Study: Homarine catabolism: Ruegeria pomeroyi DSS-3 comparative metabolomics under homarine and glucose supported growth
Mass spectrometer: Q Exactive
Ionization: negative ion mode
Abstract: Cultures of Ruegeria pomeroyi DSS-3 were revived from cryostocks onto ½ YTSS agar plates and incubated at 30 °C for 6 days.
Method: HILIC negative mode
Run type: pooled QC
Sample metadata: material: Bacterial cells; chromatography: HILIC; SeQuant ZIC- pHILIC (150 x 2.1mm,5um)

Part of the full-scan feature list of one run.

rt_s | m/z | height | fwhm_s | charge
961 | 171.138 | 4.7e4 | 71 | -
962 | 118.941 | 1.6e5 | 78 | -
962 | 115.006 | 4.0e4 | 26 | -
963 | 75.008 | 3.4e5 | 61 | -
964 | 122.966 | 1.1e5 | 136 | -
964 | 199.170 | 4.7e4 | 54 | -
964 | 72.992 | 4.3e4 | 10 | -
964 | 115.014 | 4.3e4 | 6 | -
965 | 61.017 | 1.6e5 | 13 | -
967 | 151.050 | 5.2e4 | 22 | -
967 | 200.094 | 3.9e4 | 9 | -
968 | 161.082 | 6.2e4 | 11 | -
968 | 174.066 | 4.7e4 | 6 | -
968 | 328.879 | 3.9e4 | 17 | -
969 | 262.907 | 5.7e4 | 38 | -
970 | 228.932 | 9.0e4 | 104 | -
970 | 94.003 | 4.0e4 | 10 | -
971 | 84.008 | 9.0e4 | 116 | -
973 | 162.959 | 1.3e5 | 196 | -
973 | 174.078 | 4.7e4 | 21 | -
973 | 146.054 | 4.1e4 | 32 | -
974 | 148.961 | 4.2e4 | 16 | -
975 | 195.905 | 8.3e4 | 67 | -
976 | 123.055 | 1.5e5 | 5 | -
977 | 164.082 | 6.3e4 | 11 | -
977 | 150.030 | 4.9e4 | 17 | -
977 | 72.008 | 4.5e4 | 18 | -
977 | 176.046 | 3.7e4 | 17 | -
978 | 209.009 | 2.4e5 | 11 | -
978 | 214.081 | 1.0e5 | 28 | -
978 | 92.032 | 4.1e4 | 17 | -
978 | 151.062 | 3.9e4 | 25 | -
979 | 61.001 | 1.9e5 | 8 | -
979 | 165.018 | 9.8e4 | 14 | -
979 | 228.070 | 3.8e4 | 18 | -
979 | 80.964 | 4.1e5 | 14 | -
979 | 69.008 | 6.7e4 | 30 | -
979 | 126.030 | 5.3e4 | 24 | -
979 | 72.992 | 4.7e4 | 58 | -
979 | 224.906 | 4.6e4 | 14 | -
